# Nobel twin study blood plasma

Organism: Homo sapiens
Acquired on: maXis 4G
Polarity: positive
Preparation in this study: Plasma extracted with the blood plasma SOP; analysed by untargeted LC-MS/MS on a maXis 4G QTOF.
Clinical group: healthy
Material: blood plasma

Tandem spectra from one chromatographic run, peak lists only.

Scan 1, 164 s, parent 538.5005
data:
  120.083: 18
  130.036: 25
  199.021: 14
  261.111: 27
  270.954: 25
  297.192: 12
  315.039: 18
  318.817: 14
  328.960: 13
  369.800: 13
  377.028: 13
  418.431: 20
  441.252: 14
  449.877: 13
  451.751: 22
  498.494: 96
  507.500: 100
  510.008: 23
  510.228: 13
  510.716: 13
  518.993: 14
  519.506: 29

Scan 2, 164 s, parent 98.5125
data:
  82.996: 11
  86.007: 21
  87.004: 100
  96.010: 71

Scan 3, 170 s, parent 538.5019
data:
  84.083: 12
  154.933: 19
  227.858: 15
  228.878: 14
  247.927: 22
  270.946: 12
  280.865: 14
  315.112: 12
  379.175: 16
  395.482: 20
  395.984: 16
  404.492: 14
  428.169: 14
  435.524: 13
  442.494: 13
  458.401: 13
  473.657: 15
  486.464: 18
  491.135: 13
  493.694: 18
  498.496: 72
  507.496: 100

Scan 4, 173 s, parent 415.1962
data:
  81.071: 58
  84.050: 48
  86.097: 65
  132.103: 100
  133.101: 48
  138.066: 52
  159.068: 58
  159.092: 88
  184.070: 64
  200.038: 48
  209.068: 49
  216.123: 78
  223.091: 60
  269.899: 52
  297.064: 63
  326.987: 49
  327.983: 59
  332.227: 80
  341.116: 49
  343.062: 56
  391.200: 59
  413.263: 94

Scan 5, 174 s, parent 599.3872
data:
  91.036: 16
  101.073: 17
  102.091: 25
  123.112: 22
  138.910: 18
  169.017: 16
  200.149: 16
  214.087: 16
  298.209: 18
  312.945: 21
  385.274: 17
  393.769: 16
  399.269: 16
  427.081: 22
  464.524: 17
  469.336: 17
  471.901: 16
  482.174: 17
  519.497: 16
  558.307: 18
  597.782: 24
  599.388: 100

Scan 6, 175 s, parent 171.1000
data:
  81.070: 7
  83.086: 9
  88.012: 9
  91.043: 8
  100.115: 9
  107.088: 7
  109.105: 8
  110.068: 10
  112.050: 8
  130.968: 16
  131.928: 12
  132.969: 7
  135.081: 8
  137.098: 8
  140.050: 8
  145.971: 10
  146.967: 10
  148.027: 10
  149.029: 12
  149.942: 14
  151.063: 12
  171.102: 100

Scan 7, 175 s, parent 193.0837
data:
  99.002: 10
  99.044: 5
  105.073: 7
  116.933: 11
  126.966: 10
  126.999: 6
  135.047: 6
  135.973: 8
  144.027: 8
  150.018: 15
  150.932: 10
  169.949: 11
  170.976: 6
  171.035: 6
  172.994: 8
  178.081: 14
  186.960: 9
  193.082: 100

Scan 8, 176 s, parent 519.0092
data:
  99.988: 14
  106.042: 16
  143.118: 27
  169.095: 16
  180.080: 15
  202.082: 20
  224.151: 15
  238.969: 15
  275.028: 17
  275.816: 19
  304.681: 14
  316.965: 20
  340.931: 17
  353.975: 14
  395.022: 20
  412.491: 19
  439.101: 17
  451.506: 30
  454.923: 21
  507.502: 100
  509.993: 24
  513.290: 16

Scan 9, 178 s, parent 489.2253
data:
  110.071: 46
  115.089: 18
  119.052: 19
  136.077: 28
  212.120: 46
  257.134: 33
  258.141: 26
  285.131: 32
  286.132: 32
  304.862: 17
  324.130: 18
  352.169: 33
  369.972: 22
  388.888: 18
  423.243: 18
  425.958: 16
  447.509: 18
  447.758: 17
  449.277: 17
  471.773: 18
  473.151: 18
  489.222: 100

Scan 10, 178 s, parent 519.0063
data:
  86.097: 18
  88.040: 36
  175.121: 17
  184.136: 17
  230.946: 15
  291.163: 14
  307.667: 19
  342.890: 15
  399.858: 14
  407.050: 15
  429.189: 15
  442.491: 15
  443.729: 14
  444.991: 15
  451.488: 14
  455.989: 19
  473.970: 15
  475.874: 17
  498.484: 100
  507.499: 38
  507.993: 28
  519.009: 16

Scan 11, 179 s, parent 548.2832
data:
  115.959: 100
  196.098: 32
  256.961: 37
  259.170: 36
  263.099: 30
  268.177: 45
  296.946: 31
  299.929: 34
  357.235: 38
  372.935: 31
  392.419: 35
  422.247: 30
  444.934: 34
  449.225: 38
  470.980: 38
  472.505: 38
  477.838: 36
  496.052: 34
  498.485: 43
  502.489: 31
  507.506: 61
  526.995: 75

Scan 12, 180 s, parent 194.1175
data:
  84.956: 31
  97.993: 34
  100.961: 43
  109.925: 35
  115.043: 60
  121.038: 25
  123.116: 46
  130.064: 37
  135.046: 100
  139.072: 35
  149.012: 38
  150.066: 31
  155.965: 36
  167.068: 37
  174.989: 27
  177.157: 32

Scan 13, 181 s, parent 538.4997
data:
  187.025: 16
  223.099: 18
  229.952: 20
  244.907: 20
  256.973: 15
  293.792: 17
  362.984: 17
  368.980: 21
  369.061: 15
  402.118: 16
  407.942: 21
  414.401: 22
  422.192: 15
  442.765: 16
  480.478: 37
  491.670: 19
  493.420: 16
  498.494: 42
  507.499: 100
  510.003: 21
  526.247: 16
  535.602: 16

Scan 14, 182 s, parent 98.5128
data:
  77.999: 40
  87.006: 58
  88.007: 13
  94.014: 14
  96.008: 100
  97.010: 12

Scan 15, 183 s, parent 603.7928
data:
  84.044: 26
  120.080: 100
  154.088: 28
  169.057: 23
  170.115: 23
  187.075: 22
  235.108: 31
  257.157: 22
  284.063: 24
  286.868: 26
  317.096: 23
  352.203: 32
  389.185: 25
  425.169: 24
  427.882: 26
  441.168: 24
  445.250: 48
  449.145: 24
  499.216: 22
  562.259: 39
  563.305: 24
  576.982: 25

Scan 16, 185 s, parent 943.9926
data:
  161.035: 7
  186.075: 7
  214.841: 8
  244.106: 7
  438.815: 6
  449.409: 8
  479.072: 7
  536.371: 12
  540.063: 7
  566.974: 12
  709.998: 6
  712.954: 6
  736.908: 7
  781.953: 6
  805.799: 6
  809.963: 8
  817.606: 11
  838.435: 7
  873.094: 6
  922.007: 8
  941.003: 13
  944.005: 100

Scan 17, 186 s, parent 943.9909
data:
  180.066: 11
  185.098: 11
  279.033: 10
  302.740: 11
  412.761: 10
  458.912: 10
  497.974: 10
  532.045: 16
  532.360: 11
  543.813: 14
  546.858: 11
  659.841: 10
  697.973: 10
  710.000: 14
  761.848: 11
  770.932: 10
  788.249: 10
  788.794: 10
  824.754: 14
  837.294: 17
  941.486: 31
  943.991: 100

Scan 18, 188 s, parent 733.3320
data:
  143.080: 37
  175.070: 37
  193.075: 30
  226.116: 34
  244.089: 32
  260.082: 40
  280.715: 36
  323.104: 33
  411.201: 32
  445.256: 84
  449.753: 30
  465.210: 29
  522.560: 34
  522.848: 35
  593.937: 30
  604.469: 36
  637.056: 45
  640.809: 33
  654.769: 34
  719.347: 31
  724.314: 32
  733.337: 100

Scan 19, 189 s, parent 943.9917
data:
  83.022: 11
  316.850: 8
  334.033: 14
  362.929: 7
  395.689: 8
  407.135: 8
  414.863: 7
  476.178: 8
  480.658: 8
  485.095: 7
  507.498: 7
  523.240: 8
  545.945: 8
  566.250: 8
  572.852: 8
  602.936: 8
  630.794: 8
  717.139: 8
  727.276: 8
  765.928: 9
  835.536: 8
  943.998: 100

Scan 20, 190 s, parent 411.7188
data:
  84.082: 6
  101.104: 2
  110.072: 18
  120.080: 11
  129.103: 4
  130.084: 5
  147.113: 5
  186.954: 3
  212.120: 6
  226.153: 4
  232.088: 2
  244.164: 15
  245.169: 2
  257.142: 13
  276.143: 2
  285.134: 10
  286.138: 4
  293.866: 2
  345.952: 2
  355.004: 2
  406.398: 2
  411.720: 100

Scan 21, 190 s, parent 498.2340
data:
  110.072: 27
  120.079: 85
  121.090: 24
  147.078: 23
  147.089: 23
  166.088: 100
  171.075: 20
  172.940: 22
  313.159: 64
  320.150: 18
  334.657: 21
  338.964: 19
  345.039: 19
  349.685: 23
  349.931: 18
  351.174: 26
  397.902: 26
  399.218: 18
  401.698: 45
  402.207: 22
  407.696: 35
  452.177: 19

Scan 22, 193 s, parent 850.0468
data:
  185.951: 6
  227.930: 6
  245.940: 12
  250.909: 4
  299.929: 6
  300.130: 5
  344.984: 5
  359.953: 6
  518.785: 5
  537.962: 6
  583.961: 4
  675.983: 10
  676.871: 5
  808.000: 100
  809.003: 21
  850.044: 12

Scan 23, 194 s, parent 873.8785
data:
  154.043: 28
  167.099: 44
  176.103: 30
  209.078: 27
  212.032: 28
  212.106: 33
  247.062: 28
  280.091: 35
  292.125: 28
  340.954: 35
  373.138: 26
  375.171: 27
  383.077: 26
  421.046: 29
  521.057: 27
  578.297: 25
  616.005: 33
  699.807: 28
  742.162: 26
  749.771: 27
  807.340: 26
  873.877: 100

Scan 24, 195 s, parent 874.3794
data:
  120.082: 88
  213.050: 43
  213.107: 44
  238.101: 47
  259.098: 39
  308.081: 38
  310.074: 39
  411.714: 37
  484.679: 47
  486.721: 39
  503.903: 40
  552.360: 37
  554.670: 38
  561.154: 42
  631.951: 45
  644.752: 37
  661.351: 39
  698.439: 43
  705.389: 39
  708.309: 40
  763.386: 40
  874.391: 100

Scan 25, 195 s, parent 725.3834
data:
  87.101: 11
  159.093: 33
  164.093: 9
  188.973: 9
  222.087: 16
  262.118: 9
  280.990: 9
  287.174: 10
  372.219: 10
  388.926: 9
  396.731: 11
  402.235: 12
  421.461: 9
  471.034: 9
  474.236: 9
  488.474: 11
  509.302: 13
  558.325: 9
  570.307: 10
  583.577: 10
  645.363: 25
  725.383: 100

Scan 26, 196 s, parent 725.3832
data:
  86.098: 11
  132.079: 12
  143.074: 9
  145.061: 11
  159.092: 20
  160.094: 11
  167.091: 10
  173.129: 23
  195.090: 17
  222.090: 12
  238.094: 9
  270.107: 15
  366.209: 10
  395.215: 11
  439.020: 10
  477.960: 10
  559.794: 9
  594.277: 9
  645.353: 21
  710.693: 11
  720.321: 11
  725.383: 100

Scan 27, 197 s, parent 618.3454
data:
  86.099: 23
  130.088: 24
  165.943: 40
  208.967: 26
  212.919: 30
  261.165: 24
  274.935: 29
  289.943: 37
  309.952: 35
  317.122: 23
  331.964: 23
  349.968: 31
  350.948: 34
  353.180: 23
  375.260: 27
  475.988: 54
  477.993: 27
  492.595: 29
  540.020: 39
  557.363: 23
  596.290: 25
  618.341: 100

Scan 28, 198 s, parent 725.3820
data:
  75.062: 13
  133.991: 15
  142.065: 11
  173.127: 11
  195.091: 27
  218.092: 16
  222.083: 21
  224.997: 13
  225.182: 11
  264.144: 13
  277.142: 25
  288.912: 15
  309.180: 14
  371.925: 15
  389.720: 13
  435.190: 13
  449.092: 17
  465.296: 12
  524.259: 13
  617.382: 21
  658.784: 12
  725.383: 100

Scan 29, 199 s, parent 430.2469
data:
  84.086: 14
  123.039: 10
  135.012: 9
  174.996: 11
  176.081: 10
  178.974: 12
  216.125: 69
  217.122: 15
  229.079: 14
  310.946: 9
  332.895: 10
  336.979: 9
  348.944: 9
  353.040: 10
  369.036: 11
  369.064: 10
  380.998: 9
  392.128: 13
  395.159: 13
  415.147: 9
  422.983: 13
  430.244: 100

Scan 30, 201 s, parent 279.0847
data:
  108.042: 8
  121.105: 8
  132.938: 6
  132.963: 7
  145.046: 10
  149.025: 12
  160.957: 7
  183.022: 9
  183.981: 7
  188.967: 6
  190.069: 6
  190.986: 7
  196.982: 5
  202.109: 7
  206.178: 12
  234.106: 6
  238.995: 6
  243.870: 7
  251.056: 11
  261.072: 31
  271.992: 6
  279.087: 100

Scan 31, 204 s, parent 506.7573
data:
  102.055: 23
  129.105: 100
  151.086: 23
  202.105: 20
  214.090: 37
  215.142: 36
  248.837: 22
  253.083: 22
  331.043: 20
  355.164: 28
  369.891: 25
  394.212: 22
  400.892: 30
  406.898: 48
  437.166: 33
  460.234: 25
  462.898: 20
  496.253: 44
  498.779: 32
  503.008: 24
  503.244: 23
  506.755: 69

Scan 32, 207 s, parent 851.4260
data:
  86.096: 6
  126.056: 6
  204.087: 9
  212.917: 5
  225.930: 5
  232.920: 5
  243.069: 5
  245.941: 7
  274.092: 13
  320.918: 5
  411.941: 6
  452.221: 5
  543.948: 7
  611.983: 5
  655.977: 5
  675.981: 9
  763.382: 7
  789.075: 5
  808.002: 100
  809.009: 23
  842.930: 5
  851.429: 17

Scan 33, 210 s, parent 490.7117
data:
  86.097: 19
  110.070: 15
  192.066: 5
  251.045: 8
  253.086: 8
  290.918: 6
  296.150: 6
  328.147: 9
  357.241: 6
  368.027: 8
  369.126: 5
  378.122: 6
  381.156: 8
  381.192: 6
  400.000: 5
  402.164: 5
  419.659: 6
  434.163: 12
  469.939: 6
  474.746: 5
  477.220: 5
  490.713: 100

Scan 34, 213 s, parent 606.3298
data:
  86.098: 31
  159.090: 27
  204.136: 10
  225.170: 9
  228.093: 7
  233.137: 9
  242.191: 11
  245.190: 9
  350.143: 10
  380.273: 8
  405.209: 27
  407.252: 13
  408.258: 10
  431.723: 14
  441.224: 8
  475.230: 8
  484.242: 16
  532.280: 9
  540.782: 20
  541.285: 11
  542.310: 10
  606.331: 100

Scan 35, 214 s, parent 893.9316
data:
  110.073: 25
  126.025: 18
  180.076: 19
  195.086: 19
  239.112: 19
  263.138: 58
  314.185: 18
  334.785: 22
  364.204: 19
  367.141: 21
  464.219: 19
  509.169: 31
  524.864: 21
  538.746: 18
  538.818: 20
  557.510: 22
  621.287: 18
  701.385: 19
  722.129: 19
  726.962: 27
  811.409: 18
  893.935: 100

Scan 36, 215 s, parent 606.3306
data:
  120.083: 66
  219.027: 72
  307.104: 93
  333.221: 90
  396.000: 77
  429.953: 74
  432.210: 67
  485.250: 100
  502.998: 72
  518.287: 100
  524.952: 75
  526.514: 80
  526.795: 70
  531.852: 87
  540.782: 97
  547.544: 90
  552.556: 82
  555.468: 97
  558.232: 72
  576.787: 72
  603.612: 75
  603.783: 80

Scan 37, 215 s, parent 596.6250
data:
  125.075: 17
  142.949: 17
  143.116: 35
  155.079: 48
  171.113: 17
  185.093: 22
  219.082: 16
  237.909: 17
  263.140: 24
  285.166: 16
  329.998: 15
  352.127: 24
  362.726: 17
  391.155: 14
  421.181: 16
  489.228: 16
  518.485: 17
  539.588: 59
  539.920: 100
  540.258: 72
  540.600: 26
  540.921: 18

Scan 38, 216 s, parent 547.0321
data:
  110.070: 47
  113.961: 28
  157.109: 66
  167.118: 22
  185.093: 32
  229.153: 24
  240.147: 37
  264.137: 22
  306.126: 23
  367.164: 30
  393.177: 32
  455.272: 89
  488.222: 41
  489.237: 37
  526.988: 100
  527.734: 36
  539.594: 91
  539.927: 74
  540.225: 37
  540.264: 25
  540.351: 35
  541.042: 23

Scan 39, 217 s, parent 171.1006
data:
  79.056: 6
  84.042: 11
  95.085: 9
  97.103: 7
  111.079: 6
  125.095: 17
  128.984: 7
  131.930: 17
  135.081: 10
  147.993: 11
  153.088: 9
  167.951: 5
  171.101: 100

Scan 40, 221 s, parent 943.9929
data:
  110.070: 9
  253.095: 9
  313.974: 9
  363.053: 9
  367.063: 9
  399.996: 10
  403.163: 9
  443.146: 9
  479.902: 9
  495.383: 11
  545.077: 8
  555.463: 9
  638.328: 9
  656.294: 12
  658.712: 9
  775.104: 8
  793.083: 9
  861.243: 10
  867.613: 10
  879.130: 10
  896.629: 9
  943.990: 100

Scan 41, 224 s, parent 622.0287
data:
  144.001: 4
  185.980: 3
  206.972: 4
  212.914: 3
  228.910: 3
  228.977: 3
  245.937: 3
  246.924: 3
  247.935: 3
  249.932: 3
  274.932: 3
  287.948: 3
  290.924: 3
  331.950: 5
  351.970: 3
  407.183: 3
  413.983: 3
  455.980: 6
  475.998: 4
  540.006: 12
  558.027: 3
  622.028: 100

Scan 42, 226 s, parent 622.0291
data:
  186.965: 3
  227.925: 5
  228.915: 4
  229.919: 5
  243.939: 3
  245.939: 6
  246.920: 5
  247.932: 5
  254.921: 3
  263.942: 3
  265.944: 3
  267.944: 4
  274.931: 3
  287.952: 4
  289.949: 4
  309.947: 4
  310.929: 3
  351.963: 4
  413.968: 5
  415.969: 5
  540.005: 18
  622.028: 100

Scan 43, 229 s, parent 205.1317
data:
  108.025: 11
  118.945: 8
  119.061: 8
  159.115: 6
  163.006: 15
  163.027: 8
  163.115: 12
  174.072: 9
  176.980: 9
  178.119: 38
  187.096: 8
  188.072: 13
  196.141: 9
  205.134: 100

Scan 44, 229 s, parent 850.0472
data:
  177.088: 4
  216.954: 6
  227.922: 5
  236.964: 4
  241.119: 5
  245.930: 7
  248.923: 5
  250.910: 6
  270.910: 6
  300.153: 5
  319.932: 8
  358.179: 4
  358.942: 6
  400.025: 5
  589.052: 5
  593.954: 4
  602.858: 5
  676.990: 6
  807.997: 100
  808.821: 5
  809.007: 19
  850.053: 28

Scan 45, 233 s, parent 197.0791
data:
  107.059: 6
  108.052: 6
  123.079: 7
  123.119: 9
  124.086: 4
  127.008: 6
  131.950: 3
  139.073: 6
  180.069: 8
  182.989: 7
  197.080: 100

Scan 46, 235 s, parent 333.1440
data:
  132.080: 27
  136.074: 19
  149.054: 17
  173.077: 17
  174.091: 30
  189.952: 17
  191.082: 68
  198.078: 31
  202.112: 26
  211.022: 20
  215.115: 18
  216.101: 34
  218.079: 53
  224.102: 26
  243.114: 19
  245.157: 18
  255.113: 88
  270.120: 24
  278.173: 18
  301.124: 53
  331.213: 100
  333.149: 53

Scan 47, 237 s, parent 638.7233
data:
  120.081: 14
  122.105: 14
  129.101: 14
  175.033: 20
  179.068: 14
  212.072: 17
  229.105: 20
  323.100: 15
  338.944: 13
  377.058: 15
  393.147: 14
  442.224: 15
  449.152: 13
  473.147: 14
  482.156: 14
  489.252: 16
  547.575: 14
  570.541: 15
  570.885: 13
  582.992: 16
  605.120: 17
  638.723: 100

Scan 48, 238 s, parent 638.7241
data:
  86.097: 22
  120.087: 24
  129.073: 20
  188.046: 25
  202.013: 20
  239.149: 19
  247.088: 18
  272.066: 24
  296.198: 18
  308.138: 20
  315.087: 19
  321.062: 18
  325.100: 22
  333.989: 21
  337.948: 23
  368.982: 18
  376.120: 19
  379.098: 19
  417.195: 22
  477.076: 20
  635.663: 26
  638.717: 100

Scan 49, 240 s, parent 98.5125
data:
  77.999: 26
  80.972: 10
  82.995: 18
  87.005: 100
  95.013: 14
  96.011: 30
  97.011: 4

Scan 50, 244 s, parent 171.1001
data:
  80.020: 10
  83.952: 6
  104.008: 12
  105.031: 13
  115.964: 10
  122.018: 12
  124.080: 15
  125.966: 6
  131.934: 11
  135.075: 9
  143.967: 6
  148.977: 7
  149.938: 7
  153.128: 13
  153.973: 9
  157.008: 12
  171.100: 100

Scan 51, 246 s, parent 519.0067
data:
  118.999: 12
  137.085: 12
  204.059: 10
  229.925: 18
  251.102: 23
  266.029: 13
  288.951: 14
  295.356: 11
  340.095: 11
  357.073: 11
  360.940: 10
  386.475: 12
  394.895: 11
  407.143: 10
  446.523: 14
  456.687: 16
  465.380: 11
  483.849: 12
  498.496: 24
  507.494: 100
  507.995: 25
  517.000: 13

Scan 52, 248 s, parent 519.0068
data:
  146.027: 12
  185.084: 13
  187.112: 13
  192.955: 13
  230.080: 16
  250.910: 21
  266.789: 12
  313.102: 16
  333.118: 21
  339.073: 14
  392.017: 21
  412.850: 19
  433.937: 18
  453.941: 14
  456.989: 15
  459.529: 14
  480.486: 19
  497.167: 13
  498.494: 66
  503.259: 23
  506.085: 13
  507.496: 100

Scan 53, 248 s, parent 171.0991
data:
  84.936: 10
  97.992: 11
  110.097: 9
  111.080: 7
  119.049: 11
  127.009: 6
  132.002: 12
  134.107: 5
  146.996: 8
  149.940: 7
  152.938: 9
  165.003: 3
  171.099: 100

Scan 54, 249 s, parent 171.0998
data:
  83.086: 8
  84.960: 10
  86.955: 5
  98.985: 6
  108.917: 9
  115.024: 7
  126.090: 6
  127.021: 7
  129.014: 3
  130.086: 7
  131.935: 6
  137.055: 8
  149.065: 11
  149.941: 6
  153.092: 10
  154.106: 6
  154.974: 5
  155.010: 5
  167.954: 6
  171.102: 100

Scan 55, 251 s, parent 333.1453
data:
  120.082: 10
  136.077: 8
  148.075: 9
  172.071: 7
  182.054: 7
  187.081: 12
  191.081: 20
  214.108: 9
  215.118: 27
  224.045: 9
  228.104: 9
  242.097: 7
  242.117: 9
  243.112: 14
  264.051: 9
  269.129: 34
  283.100: 9
  291.127: 9
  301.116: 7
  315.141: 29
  316.140: 14
  333.143: 100

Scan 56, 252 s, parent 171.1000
data:
  84.956: 30
  95.087: 13
  100.984: 12
  108.961: 8
  110.004: 15
  111.078: 14
  116.974: 6
  131.928: 17
  132.964: 14
  143.037: 10
  143.082: 13
  148.058: 15
  149.946: 15
  155.105: 8
  171.100: 100

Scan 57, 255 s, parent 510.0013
data:
  110.074: 53
  119.042: 19
  136.074: 28
  167.092: 17
  250.914: 22
  263.999: 17
  287.097: 18
  292.073: 19
  300.208: 22
  350.953: 26
  360.175: 19
  360.439: 17
  377.187: 21
  394.685: 21
  396.444: 22
  412.697: 100
  448.691: 52
  449.206: 17
  472.547: 23
  476.463: 22
  484.228: 18
  502.235: 26

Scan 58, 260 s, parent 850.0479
data:
  227.933: 7
  245.936: 7
  248.925: 9
  353.046: 5
  359.018: 5
  471.958: 7
  543.958: 5
  548.958: 5
  659.140: 4
  675.975: 5
  678.503: 5
  745.847: 5
  807.843: 6
  808.004: 100
  809.003: 22
  810.020: 5
  819.929: 5
  850.052: 15

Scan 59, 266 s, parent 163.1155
data:
  79.022: 12
  83.092: 10
  84.015: 12
  84.953: 12
  109.017: 10
  109.064: 12
  121.070: 13
  121.967: 11
  127.092: 12
  137.055: 30
  138.015: 12
  140.059: 8
  145.109: 29
  149.067: 43
  150.960: 7
  160.070: 9
  163.112: 100

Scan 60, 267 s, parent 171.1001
data:
  88.952: 5
  114.092: 6
  119.952: 8
  120.996: 5
  127.965: 6
  131.932: 8
  137.098: 7
  140.954: 7
  143.001: 6
  148.065: 16
  153.094: 8
  157.068: 7
  159.084: 6
  171.100: 100
